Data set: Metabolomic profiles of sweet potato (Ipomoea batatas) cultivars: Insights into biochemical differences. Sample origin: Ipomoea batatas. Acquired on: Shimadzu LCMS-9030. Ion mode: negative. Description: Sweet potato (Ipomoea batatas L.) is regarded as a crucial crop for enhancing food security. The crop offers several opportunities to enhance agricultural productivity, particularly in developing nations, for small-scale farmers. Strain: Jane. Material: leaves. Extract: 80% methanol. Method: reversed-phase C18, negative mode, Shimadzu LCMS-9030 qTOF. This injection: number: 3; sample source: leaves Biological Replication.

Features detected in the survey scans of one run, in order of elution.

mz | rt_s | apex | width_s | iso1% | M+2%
219.8452 | 29 | 1.2e3 | 1 | - | -
226.9662 | 30 | 1.8e3 | 1 | - | -
160.8420 | 30 | 1.8e3 | 1 | - | -
162.8388 | 30 | 1.4e3 | 1 | - | -
275.9070 | 30 | 1.2e3 | 2 | - | -
340.9466 | 30 | 1.8e3 | 1 | - | -
288.9365 | 30 | 1.3e3 | 4 | - | -
304.9101 | 30 | 1.1e3 | 2 | - | -
408.9346 | 30 | 1.1e3 | 1 | - | -
494.9087 | 30 | 2.6e3 | 1 | - | -
322.9415 | 30 | 2.1e3 | 1 | - | -
234.9350 | 30 | 1.1e3 | 2 | - | -
390.8916 | 30 | 1.1e3 | 1 | - | -
458.8715 | 30 | 1.0e3 | 3 | - | -
376.9109 | 30 | 2.4e3 | 2 | 41 | 83
380.9261 | 30 | 2.1e3 | 2 | 38 | -
496.9079 | 30 | 1.9e3 | 2 | 38 | -
418.8909 | 30 | 1.9e3 | 2 | - | -
263.9315 | 30 | 1.6e3 | 2 | - | -
389.8881 | 30 | 1.4e3 | 2 | - | -
454.9280 | 30 | 1.3e3 | 2 | - | -
462.8953 | 30 | 1.2e3 | 1 | - | -
264.9279 | 31 | 3.0e3 | 2 | - | -
495.9081 | 31 | 1.5e3 | 2 | - | -
289.9477 | 31 | 1.0e3 | 2 | - | -
273.0570 | 31 | 1.5e3 | 3 | - | -
459.8713 | 31 | 1.1e3 | 1 | - | -
588.9051 | 31 | 3.6e3 | 2 | 57 | 40
402.9172 | 31 | 2.6e3 | 3 | 37 | 42
560.9097 | 31 | 2.2e3 | 1 | - | -
654.8846 | 31 | 1.8e3 | 2 | - | -
703.8861 | 31 | 1.3e3 | 1 | - | -
901.8501 | 31 | 1.3e3 | 1 | - | -
988.8352 | 31 | 1.3e3 | 1 | 96 | -
787.8738 | 31 | 1.2e3 | 1 | - | -
506.8949 | 31 | 1.1e3 | 1 | - | -
464.8943 | 31 | 1.1e3 | 1 | - | -
513.9062 | 31 | 4.3e3 | 2 | - | -
586.9059 | 31 | 3.2e3 | 2 | - | -
516.9007 | 31 | 2.9e3 | 2 | 39 | 30
628.8861 | 31 | 2.8e3 | 2 | 61 | 59
587.9074 | 31 | 2.7e3 | 2 | - | -
515.9049 | 31 | 2.6e3 | 2 | - | -
760.8739 | 31 | 2.4e3 | 1 | 65 | 41
626.8888 | 31 | 2.3e3 | 1 | - | -
558.9103 | 31 | 2.0e3 | 2 | - | -
874.8562 | 31 | 1.9e3 | 1 | 81 | 53
656.8826 | 31 | 1.9e3 | 2 | 53 | 53
730.8815 | 31 | 1.7e3 | 2 | - | -
702.8853 | 31 | 1.7e3 | 2 | - | -
644.8974 | 31 | 1.6e3 | 1 | - | -
559.9115 | 31 | 1.5e3 | 1 | - | -
731.8805 | 31 | 1.5e3 | 2 | - | -
732.8796 | 31 | 1.5e3 | 2 | 59 | 67
789.8714 | 31 | 1.5e3 | 1 | 55 | -
846.8605 | 31 | 1.5e3 | 1 | 62 | -
655.8842 | 31 | 1.3e3 | 2 | - | -
700.8845 | 31 | 1.2e3 | 1 | - | -
930.8466 | 31 | 1.2e3 | 1 | - | -
872.8547 | 31 | 1.2e3 | 1 | - | -
417.8925 | 31 | 1.2e3 | 3 | - | -
646.8946 | 31 | 1.2e3 | 1 | - | -
744.8718 | 31 | 1.1e3 | 1 | - | -
786.8712 | 31 | 1.1e3 | 1 | - | -
627.8874 | 32 | 2.2e3 | 2 | - | -
759.8760 | 32 | 2.1e3 | 1 | - | -
902.8494 | 32 | 2.1e3 | 2 | 82 | 62
788.8700 | 32 | 1.7e3 | 2 | - | -
873.8556 | 32 | 1.7e3 | 1 | 59 | -
900.8487 | 32 | 1.4e3 | 1 | - | -
616.9008 | 32 | 1.4e3 | 1 | - | -
701.8865 | 32 | 1.4e3 | 1 | - | -
645.8932 | 32 | 1.3e3 | 1 | - | -
816.8659 | 32 | 1.3e3 | 1 | 64 | -
931.8460 | 32 | 1.3e3 | 1 | - | -
830.8580 | 32 | 1.1e3 | 1 | 79 | -
675.8912 | 32 | 1.1e3 | 1 | - | -
987.8327 | 32 | 1.1e3 | 1 | - | -
614.8990 | 32 | 1.1e3 | 2 | - | -
845.8584 | 32 | 1.4e3 | 1 | - | -
561.9097 | 32 | 1.1e3 | 2 | - | -
672.8663 | 32 | 2.6e3 | 1 | - | -
670.8641 | 32 | 2.5e3 | 1 | - | -
712.8494 | 32 | 1.1e3 | 1 | - | -
443.9075 | 32 | 3.2e3 | 1 | - | -
470.9014 | 32 | 2.4e3 | 1 | 47 | -
560.8871 | 32 | 1.8e3 | 1 | - | -
625.8667 | 32 | 1.2e3 | 1 | - | -
275.0560 | 32 | 1.1e3 | 2 | - | -
444.9043 | 33 | 3.8e3 | 1 | 40 | -
276.9557 | 33 | 3.2e3 | 3 | - | -
510.8815 | 33 | 3.1e3 | 1 | 46 | 65
396.9002 | 33 | 3.1e3 | 1 | 42 | 56
526.8676 | 33 | 2.6e3 | 1 | 35 | 73
668.8439 | 33 | 2.5e3 | 1 | 47 | -
641.8481 | 33 | 2.3e3 | 1 | - | -
643.8497 | 33 | 1.4e3 | 1 | - | -
303.9120 | 33 | 1.1e3 | 3 | - | -
478.8551 | 33 | 1.0e3 | 1 | - | -
356.9207 | 33 | 3.3e3 | 1 | 29 | 47
